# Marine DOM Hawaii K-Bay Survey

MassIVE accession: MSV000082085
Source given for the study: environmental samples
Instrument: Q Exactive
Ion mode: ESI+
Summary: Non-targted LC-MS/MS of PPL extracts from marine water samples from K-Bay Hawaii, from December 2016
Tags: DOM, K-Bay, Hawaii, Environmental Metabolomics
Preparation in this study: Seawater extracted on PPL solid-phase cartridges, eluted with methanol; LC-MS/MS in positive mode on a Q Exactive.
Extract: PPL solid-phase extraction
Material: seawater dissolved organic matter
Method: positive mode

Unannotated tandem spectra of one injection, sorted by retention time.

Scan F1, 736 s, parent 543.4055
80.011:22 135.003:140 205.101:23 249.200:24 426.668:26 543.402:999

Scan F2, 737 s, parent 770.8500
90.977:334 154.123:179 158.964:490 171.149:156 226.952:999 227.955:48 294.939:55 362.927:214 430.914:102 433.380:23

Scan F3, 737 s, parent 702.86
87.044:35 90.977:380 158.964:473 226.952:999 227.956:45 294.938:63 362.927:197 430.913:48

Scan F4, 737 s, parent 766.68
90.977:97 145.958:19 158.964:72 226.952:154 258.037:23 347.286:27 457.377:239 458.380:83 485.409:255 766.682:999

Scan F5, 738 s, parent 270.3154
91.928:12 124.087:17 135.003:371 148.087:34 155.971:9 177.178:9 180.965:8 184.889:14 225.109:35 230.140:9 270.315:999

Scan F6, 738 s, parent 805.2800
90.977:140 101.071:147 107.967:23 158.964:87 181.070:25 223.065:29 226.951:193 237.079:999 238.080:352 239.077:163 243.940:24 311.098:46 342.063:20 440.416:23 497.481:24 805.283:240

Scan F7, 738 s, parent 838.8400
87.044:50 90.977:300 158.964:420 226.952:999 294.938:46 362.926:253 430.914:207

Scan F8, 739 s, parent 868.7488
81.889:12 87.044:87 90.977:27 98.068:11 117.091:13 158.965:27 209.040:14 226.952:52 531.414:252 532.415:107 569.504:165 570.506:98 868.748:999

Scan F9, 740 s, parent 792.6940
90.977:11 130.159:10 135.118:5 158.964:11 216.923:22 226.952:37 385.177:7 455.361:260 456.364:74 457.378:11 511.423:9 512.427:5 513.439:176 514.443:75 531.329:6 792.695:999

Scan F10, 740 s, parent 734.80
87.044:22 90.977:459 158.964:542 226.952:999 226.974:33 294.938:29 304.205:21 362.927:150 430.915:22 555.206:22

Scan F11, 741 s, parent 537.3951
90.977:56 107.967:13 129.988:140 156.175:12 158.964:42 197.975:22 226.952:31 265.962:75 281.295:51 282.278:156 283.283:30 299.060:7 299.305:30 300.309:6 369.208:5 537.395:999

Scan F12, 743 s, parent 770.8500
90.977:353 154.123:137 158.964:490 171.149:131 226.952:999 227.955:33 294.939:49 362.927:238 430.914:102

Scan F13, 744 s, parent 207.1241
83.061:184 84.045:59 107.060:20 124.087:335 125.071:23 148.087:319 149.071:57 149.091:25 150.066:68 165.114:999 166.098:408 166.117:65 167.080:61 190.098:90 207.124:304

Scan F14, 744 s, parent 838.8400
87.044:56 90.977:286 158.964:428 226.952:999 227.954:39 294.937:56 362.926:258 430.914:194

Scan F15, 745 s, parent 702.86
87.044:32 90.977:418 158.964:533 226.952:999 227.955:45 294.939:54 362.926:213 430.914:42

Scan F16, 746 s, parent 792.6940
80.948:18 90.977:48 109.028:15 111.083:12 130.159:28 158.964:48 163.901:13 216.923:66 226.952:83 455.361:263 456.364:64 457.377:27 511.426:29 513.440:172 514.441:70 792.695:999

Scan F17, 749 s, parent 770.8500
90.977:415 154.123:41 158.964:543 171.149:29 226.952:999 227.956:37 294.938:41 362.927:239 430.915:120

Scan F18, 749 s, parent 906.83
90.977:296 91.057:52 158.964:465 226.952:999 239.094:39 294.939:53 299.062:46 359.029:38 362.927:250 430.914:183 498.900:33 569.501:84 906.837:247

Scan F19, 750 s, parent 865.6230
90.977:31 95.050:28 126.072:29 197.999:33 226.952:67 235.070:27 535.163:33 865.620:999

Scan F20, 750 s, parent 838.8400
87.044:52 90.977:284 158.964:441 226.952:999 227.955:39 294.939:45 362.927:272 430.914:187 498.901:27

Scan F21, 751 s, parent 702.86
87.044:37 90.977:410 158.964:538 226.952:999 227.955:48 294.938:51 362.927:199 430.915:62

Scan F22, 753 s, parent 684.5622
83.086:58 85.101:148 87.044:142 89.060:999 90.063:23 90.977:50 97.101:70 111.117:49 117.091:87 133.086:539 134.089:22 158.965:49 177.112:189 221.139:23 226.952:38 341.340:21 447.347:45 667.537:21

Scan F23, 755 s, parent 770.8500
90.977:370 154.122:48 158.964:484 171.149:25 226.952:999 227.956:43 294.939:52 362.927:223 430.914:113

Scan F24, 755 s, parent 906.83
90.977:291 91.057:52 158.964:411 226.952:999 239.094:37 294.937:34 299.062:41 355.070:42 359.029:29 362.927:260 429.085:29 430.914:225 498.904:25 569.504:96 570.505:34 906.837:193

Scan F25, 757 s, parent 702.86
87.044:42 90.977:397 158.964:500 226.952:999 227.955:36 294.939:49 362.927:175 430.913:56

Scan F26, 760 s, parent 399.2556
83.086:215 91.924:46 98.984:113 101.096:410 128.954:55 133.086:58 136.151:53 143.010:94 156.138:92 199.073:999 200.075:73 273.919:55 299.161:329 358.149:68

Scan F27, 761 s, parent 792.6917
82.056:15 90.977:79 130.159:94 130.170:13 133.176:14 158.964:62 171.992:18 205.195:19 216.923:67 226.951:112 346.063:17 416.011:17 455.361:238 456.367:59 457.378:28 511.423:63 513.441:166 514.444:26 792.697:999

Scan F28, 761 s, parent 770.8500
90.977:368 154.123:37 158.964:509 171.149:32 226.952:999 227.955:59 294.938:65 362.927:215 363.930:23 430.914:123

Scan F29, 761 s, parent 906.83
90.977:287 91.058:59 158.964:450 167.055:32 226.952:999 239.094:50 285.010:29 294.939:33 299.061:44 355.069:40 359.028:40 362.926:221 430.915:161 569.503:84 906.839:140

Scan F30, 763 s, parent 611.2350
135.002:119 270.978:114 282.278:35 299.063:22 310.310:31 409.309:25 447.345:999 448.349:369 449.360:237 450.365:69

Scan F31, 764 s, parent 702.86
87.044:43 90.977:396 158.964:525 226.952:999 227.955:41 294.939:54 362.926:170 430.914:47

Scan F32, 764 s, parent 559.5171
82.945:9 90.977:10 135.003:11 158.965:16 218.919:13 226.952:9 519.261:436 559.518:999

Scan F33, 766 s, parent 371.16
82.945:71 90.977:103 91.057:78 107.967:56 127.091:53 371.163:999

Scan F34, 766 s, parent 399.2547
83.086:366 91.926:68 98.984:206 101.096:659 123.864:50 125.000:60 143.010:252 199.073:999 199.250:48 200.077:60 292.020:52 299.161:502 358.106:45

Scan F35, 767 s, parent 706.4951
162.998:47 230.985:27 298.973:37 327.078:145 328.081:26 383.140:346 384.144:82 439.203:617 440.207:159 495.266:999 496.269:335 551.329:517 552.332:230 607.391:530 608.395:279 663.454:329 664.457:228

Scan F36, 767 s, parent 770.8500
90.977:354 109.076:27 154.123:36 158.964:489 171.149:26 226.952:999 227.955:40 294.938:32 362.927:221 430.914:104

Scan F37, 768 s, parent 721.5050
81.031:96 87.044:999 90.977:118 91.927:72 107.967:79 115.076:53 117.091:85 129.988:66 158.964:96 226.952:249 243.943:57 397.274:330 398.280:62 439.838:53 505.399:566 506.405:108 519.261:107 691.182:63 717.853:55

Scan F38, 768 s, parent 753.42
87.044:152 90.977:47 226.951:27 685.436:999 686.440:547

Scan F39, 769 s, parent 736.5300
75.100:187 90.977:543 107.967:157 158.964:453 175.955:47 226.952:999 243.942:233 362.926:94 408.821:48 505.984:51 520.435:59

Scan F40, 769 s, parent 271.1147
90.976:42 124.087:49 135.003:684 148.086:32 149.071:29 162.998:181 165.881:20 184.889:37 189.114:23 225.110:53 230.140:485 231.124:195 254.248:92 271.115:999

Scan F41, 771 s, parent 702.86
87.044:67 90.977:351 158.964:481 226.952:999 227.955:46 294.939:48 362.926:207 430.915:57

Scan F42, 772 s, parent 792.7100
80.948:21 90.977:26 130.159:999 131.163:67 158.964:40 216.923:22 226.952:53 455.360:179 456.363:50 513.440:166 514.447:54

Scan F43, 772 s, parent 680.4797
327.078:131 383.140:340 384.145:66 439.203:533 440.206:170 495.266:999 496.270:333 551.329:500 552.332:212 607.391:478 608.395:262 663.452:287 664.458:171

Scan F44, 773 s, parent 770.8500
90.977:343 154.123:40 158.964:506 171.150:33 226.952:999 227.955:37 294.939:47 362.927:229 430.914:108

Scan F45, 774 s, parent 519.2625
80.948:28 87.044:32 90.977:92 158.964:15 162.998:67 171.138:26 185.153:57 196.139:14 210.185:91 213.147:18 216.924:32 294.062:14 437.873:17 484.516:19 519.261:999

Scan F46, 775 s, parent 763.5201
90.977:32 101.071:999 102.075:25 158.964:34 226.951:59

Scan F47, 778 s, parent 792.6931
80.948:13 83.969:9 90.977:55 123.897:11 130.159:58 158.965:48 189.192:11 210.186:23 216.923:51 226.952:86 352.900:15 367.972:12 455.361:271 456.364:88 513.439:194 514.444:56 792.696:999

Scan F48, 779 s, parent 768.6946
226.953:7 431.361:309 432.364:76 569.501:190 570.505:81 768.696:999

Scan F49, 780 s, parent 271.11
90.977:147 91.929:35 124.087:82 135.003:999 148.087:135 149.072:75 162.998:220 189.114:53 230.140:819 231.124:331 254.140:37 254.247:57

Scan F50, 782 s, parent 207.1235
80.948:25 81.042:57 83.061:186 84.045:48 107.060:26 124.087:276 125.071:73 125.082:20 148.087:366 149.060:31 149.071:99 149.107:49 150.066:80 165.114:999 166.059:21 166.097:383 166.117:93 166.133:23 167.080:57 167.092:26 190.097:106 191.093:28 207.125:445

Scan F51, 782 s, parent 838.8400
87.044:27 90.977:255 158.964:436 226.952:999 227.955:34 294.938:53 362.926:285 430.914:214 498.901:27
